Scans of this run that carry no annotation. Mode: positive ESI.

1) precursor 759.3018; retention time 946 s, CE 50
759.6550,1000;
829.4601,606;
980.4761,689;
2149.2986,628;
3715.4126,747

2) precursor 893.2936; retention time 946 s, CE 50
483.3498,886;
635.9011,951;
733.6631,926;
864.5663,1000;
890.7829,942

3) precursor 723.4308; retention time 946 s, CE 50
84.0809,654;
86.0965,711;
110.0715,1000;
115.1479,264;
120.0806,509;
129.1022,320;
248.9560,289;
382.7470,290

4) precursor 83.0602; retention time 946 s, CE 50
42.0338,1000;
83.0603,201

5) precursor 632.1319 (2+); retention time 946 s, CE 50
197.4725,1000;
209.4101,964;
229.2342,827;
305.1379,916

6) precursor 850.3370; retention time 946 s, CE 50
110.0714,1000;
120.0807,370;
129.1023,310;
261.7943,267;
434.9243,300;
497.2539,336;
532.1437,276;
584.2543,364

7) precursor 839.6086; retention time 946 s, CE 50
110.0710,1000;
244.7566,515;
287.1751,447;
705.3421,510;
801.1527,525

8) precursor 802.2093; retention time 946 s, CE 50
84.0809,559;
84.5179,200;
97.9636,210;
106.7223,227;
110.0714,1000;
114.1840,205;
156.6384,216;
159.2104,251;
186.3873,250;
228.4207,360;
337.5661,258

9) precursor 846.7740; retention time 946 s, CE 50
110.0714,1000;
120.0805,371;
129.1024,670;
292.8477,278;
340.9829,286;
442.7998,300;
514.4839,278;
617.4995,302;
667.3968,388

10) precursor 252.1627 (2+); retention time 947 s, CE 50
58.0650,81;
60.0807,69;
67.0542,73;
84.0443,89;
84.0807,1000;
100.0756,262;
117.1022,345;
127.0865,62;
129.1022,131;
133.6149,98;
169.0971,131;
228.1708,99;
252.1635,92;
375.2236,181

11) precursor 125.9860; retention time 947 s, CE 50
40.3214,382;
40.5244,339;
46.7447,385;
79.6643,371;
86.6540,332;
108.0447,1000

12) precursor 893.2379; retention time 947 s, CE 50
714.2601,917;
872.7571,1000

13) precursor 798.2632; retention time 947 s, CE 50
84.0807,531;
86.0965,1000;
110.0714,872;
120.0803,395;
129.1013,347;
131.8625,266;
339.0562,258;
662.7632,268

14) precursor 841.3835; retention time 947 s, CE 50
670.0489,1000

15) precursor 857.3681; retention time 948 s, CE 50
661.9083,450;
725.9388,1000;
761.4232,440;
789.9837,461;
790.4888,570;
854.0191,495;
854.5272,492

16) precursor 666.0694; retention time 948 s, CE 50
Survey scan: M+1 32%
85.9520,876;
190.2190,1000;
289.0175,912;
649.5046,834

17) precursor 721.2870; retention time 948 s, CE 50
83.0597,487;
84.0805,952;
110.0716,1000;
120.0811,433;
159.1729,444;
292.0318,446;
302.0909,416;
342.2865,469;
423.4438,417;
513.4824,473;
610.2872,421

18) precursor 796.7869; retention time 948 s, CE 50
571.8693,987;
640.9080,1000

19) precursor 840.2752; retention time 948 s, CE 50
110.0714,1000;
120.0816,647;
129.1024,524;
161.1749,515;
471.1120,481;
675.6219,451;
690.5297,474

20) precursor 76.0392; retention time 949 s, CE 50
42.2220,627;
45.8712,682;
45.8906,854;
65.6692,676;
76.0391,1000

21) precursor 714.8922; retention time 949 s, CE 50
711.0659,1000

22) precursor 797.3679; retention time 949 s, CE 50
425.7661,773;
583.3993,722;
772.9043,995;
793.6889,1000

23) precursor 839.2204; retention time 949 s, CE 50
100.9240,735;
103.9371,726;
110.0712,1000;
203.8569,718;
215.0589,832;
232.8421,762;
306.7624,877;
319.8504,830;
494.2696,788;
510.7804,786;
516.5772,792

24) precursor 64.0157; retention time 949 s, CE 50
61.5234,1000

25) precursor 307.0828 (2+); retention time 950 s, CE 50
71.1917,85;
76.0216,82;
84.0441,1000;
130.0493,412;
131.0448,152;
177.0327,112;
228.4291,112;
231.0435,151;
313.2418,93

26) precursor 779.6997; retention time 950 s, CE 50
640.3488,1000

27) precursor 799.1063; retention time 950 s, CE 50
490.8848,1000

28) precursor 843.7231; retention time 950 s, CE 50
446.2228,890;
710.4337,1000

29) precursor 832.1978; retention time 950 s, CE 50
673.9123,1000

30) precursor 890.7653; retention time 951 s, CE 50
661.6389,991;
772.9360,1000

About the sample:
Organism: Homo sapiens (uninfected)
Instrument: Thermo Orbitrap Exploris 240
This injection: treatment: vehicle (DMSO); health: uninfected; material: red blood cells; time: 8 h; chromatography: HILIC; Atlantis Premier BEH Z-HILIC (100 x 2.1mm, 1.7um)
Study: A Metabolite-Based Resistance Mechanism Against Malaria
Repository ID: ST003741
